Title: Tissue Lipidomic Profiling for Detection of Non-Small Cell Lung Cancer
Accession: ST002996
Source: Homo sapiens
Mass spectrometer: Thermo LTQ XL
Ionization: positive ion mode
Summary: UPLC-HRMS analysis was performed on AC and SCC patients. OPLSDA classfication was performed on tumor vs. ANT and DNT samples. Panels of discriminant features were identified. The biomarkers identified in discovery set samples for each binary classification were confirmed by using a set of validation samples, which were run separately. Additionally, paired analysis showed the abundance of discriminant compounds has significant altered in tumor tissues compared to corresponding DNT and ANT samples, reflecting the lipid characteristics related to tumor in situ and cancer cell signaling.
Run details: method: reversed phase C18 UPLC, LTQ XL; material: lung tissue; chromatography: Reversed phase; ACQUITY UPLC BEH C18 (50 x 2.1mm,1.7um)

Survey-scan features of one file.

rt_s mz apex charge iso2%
17 102.128 1.5e8 1 -
26 296.215 6.2e6 2 -
26 591.422 4.0e6 - -
27 248.149 6.6e6 - -
27 547.106 3.8e6 1 -
27 527.158 3.1e6 - -
29 156.042 5.6e7 1 7
29 140.068 4.0e7 - -
29 358.201 3.1e7 1 3
29 162.149 2.4e7 1 -
29 169.986 2.3e7 - -
29 159.028 2.0e7 - -
29 126.022 1.9e7 - -
29 203.150 1.8e7 1 -
29 176.066 1.6e7 - -
29 175.002 1.5e7 - -
29 137.071 1.3e7 1 -
29 132.077 1.3e7 1 -
29 185.960 1.1e7 - -
29 112.896 1.0e7 - -
29 192.024 1.0e7 - -
29 148.004 9.6e6 - -
29 160.133 8.6e6 1 -
29 307.044 7.9e6 - -
29 184.094 7.9e6 - -
29 291.070 7.5e6 - -
29 210.050 7.4e6 - -
29 292.198 7.1e6 - -
29 200.068 6.3e6 - -
29 130.050 6.3e6 - -
29 181.010 6.0e6 - -
29 409.183 5.4e6 - -
29 229.980 5.3e6 - -
29 182.081 5.1e6 1 -
29 152.057 5.0e6 - -
29 207.014 5.0e6 - -
29 169.058 4.7e6 - -
29 305.157 4.7e6 - -
29 365.105 4.6e6 - -
29 453.209 4.5e6 - -
29 226.105 4.5e6 - -
29 261.131 4.4e6 - -
29 164.029 4.2e6 - -
29 162.050 4.1e6 - -
29 203.053 4.0e6 - -
29 160.035 4.0e6 - -
29 201.934 3.9e6 - -
29 226.024 3.9e6 - -
29 242.925 3.8e6 - -
29 122.925 3.4e6 - -
29 246.185 3.2e6 - -
29 120.102 3.1e6 - -
29 270.978 3.1e6 - -
29 170.033 3.1e6 - -
30 104.107 4.6e8 1 -
30 204.123 3.0e8 1 1
30 275.212 1.4e8 1 1
30 137.046 6.1e7 1 1
30 132.102 5.8e7 1 -
30 292.181 3.1e7 1 -
30 175.119 2.9e7 1 -
30 166.086 2.4e7 1 -
30 123.055 2.3e7 1 -
30 116.071 2.2e7 1 4
30 135.003 1.9e7 - -
30 148.060 1.4e7 - -
30 232.154 1.0e7 1 -
30 218.139 9.3e6 1 -
30 150.977 8.0e6 - -
30 278.211 7.9e6 1 -
30 206.055 7.1e6 - -
30 147.076 7.1e6 - -
30 150.058 6.8e6 - -
30 297.194 6.4e6 - -
30 365.157 5.8e6 - -
30 260.186 5.6e6 - -
30 440.138 5.0e6 1 -
30 321.131 4.9e6 - -
30 192.040 4.5e6 - -
30 114.066 4.5e6 - -
30 197.101 4.4e6 - -
30 277.105 4.3e6 - -
30 191.077 4.3e6 - -
30 207.149 4.3e6 - -
30 207.998 4.0e6 - -
30 257.162 3.8e6 - -
30 120.066 3.1e6 - -
30 246.170 3.1e6 - -
32 162.112 2.5e8 1 1
32 118.086 1.4e8 1 15
32 235.180 5.5e7 1 -
32 218.211 1.4e7 1 -
32 146.118 1.0e7 - -
32 147.113 9.0e6 1 -
32 262.238 7.2e6 1 -
32 144.102 6.1e6 - -
32 287.244 5.1e6 1 -
32 250.178 4.8e6 - -
32 288.217 4.4e6 - -
32 290.211 3.9e6 - -
32 130.086 3.9e6 - -
32 189.160 3.1e6 - -
32 222.029 3.1e6 - -
34 425.136 1.2e8 1 5
34 387.180 7.9e7 1 4
34 404.206 3.9e7 1 3
34 184.073 2.7e7 1 -
34 246.243 2.3e7 1 -
34 409.162 1.7e7 1 -
34 188.176 1.2e7 1 -
34 290.269 1.0e7 1 -
34 228.196 7.6e6 1 -
34 156.077 4.9e6 - -
34 119.085 4.8e6 - -
34 267.123 4.0e6 - -
34 266.152 3.7e6 - -
34 316.248 3.5e6 - -
35 453.167 2.4e8 1 5
35 362.326 1.1e8 1 2
35 437.193 3.1e7 1 -
35 406.352 2.1e7 1 -
35 384.308 1.8e7 1 -
35 340.282 1.4e7 1 -
35 106.032 1.3e7 - -
35 477.380 1.2e7 1 -
35 488.300 9.9e6 1 -
35 518.310 9.0e6 - -
35 428.334 8.4e6 1 -
35 281.138 7.6e6 - -
35 393.285 7.5e6 - -
35 498.259 7.2e6 1 -
35 444.097 6.8e6 1 76
35 839.339 6.7e6 - -
35 463.364 6.6e6 1 -
35 465.026 6.4e6 - -
35 474.284 5.6e6 1 -
35 400.282 5.2e6 - -
35 356.256 4.8e6 - -
35 467.023 4.3e6 1 -
35 450.379 4.2e6 1 -
35 427.070 4.0e6 - -
35 376.259 4.0e6 - -
35 444.308 3.8e6 - -
35 710.459 3.0e6 - -
37 274.274 1.6e9 1 2
37 318.300 3.8e8 1 2
37 415.211 2.2e8 1 4
37 432.238 1.3e8 1 4
37 460.269 7.9e7 1 5
37 112.087 3.9e7 1 -
37 526.290 2.9e7 1 6
37 502.316 2.1e7 1 5
37 158.154 1.4e7 1 -
37 516.331 1.2e7 1 -
37 867.370 9.6e6 1 -
37 644.451 6.8e6 1 -
37 368.279 5.3e6 1 -
37 116.053 5.3e6 - -
37 688.477 3.3e6 - -
39 230.248 6.6e7 1 -
39 304.299 1.1e7 1 -
39 288.289 1.0e7 1 -
39 344.279 8.1e6 1 -
39 286.310 6.6e6 1 -
39 316.284 4.2e6 1 -
39 186.221 4.2e6 - -
40 102.128 1.4e8 - -
40 370.295 2.2e7 1 -
40 278.247 1.1e7 1 11
42 272.259 2.7e7 1 -
42 390.357 1.1e7 1 -
42 396.310 6.6e6 1 -
42 254.248 4.8e6 1 -
42 307.247 4.3e6 - -
42 294.243 4.1e6 1 -
42 414.321 3.6e6 1 -
42 324.274 3.3e6 - -
42 263.222 3.2e6 - -
44 302.305 1.3e8 1 2
44 346.331 4.6e7 1 2
44 336.229 1.5e7 1 7
44 320.256 6.6e6 1 -
44 440.337 4.0e6 1 -
45 280.263 5.0e7 1 2
45 372.310 3.6e7 1 3
45 334.214 9.7e6 1 6
45 318.240 4.7e6 1 -
45 422.326 4.7e6 1 -
45 245.175 4.3e6 - -
45 263.237 4.2e6 1 -
45 258.279 4.0e6 1 -
47 149.023 5.8e7 1 -
47 279.159 3.3e7 1 2
47 296.258 3.3e7 1 2
47 324.217 1.4e7 1 -
47 317.115 1.2e7 1 -
47 341.316 1.0e7 1 -
47 205.086 1.0e7 1 -
47 488.358 6.4e6 1 19
47 301.141 4.8e6 - -
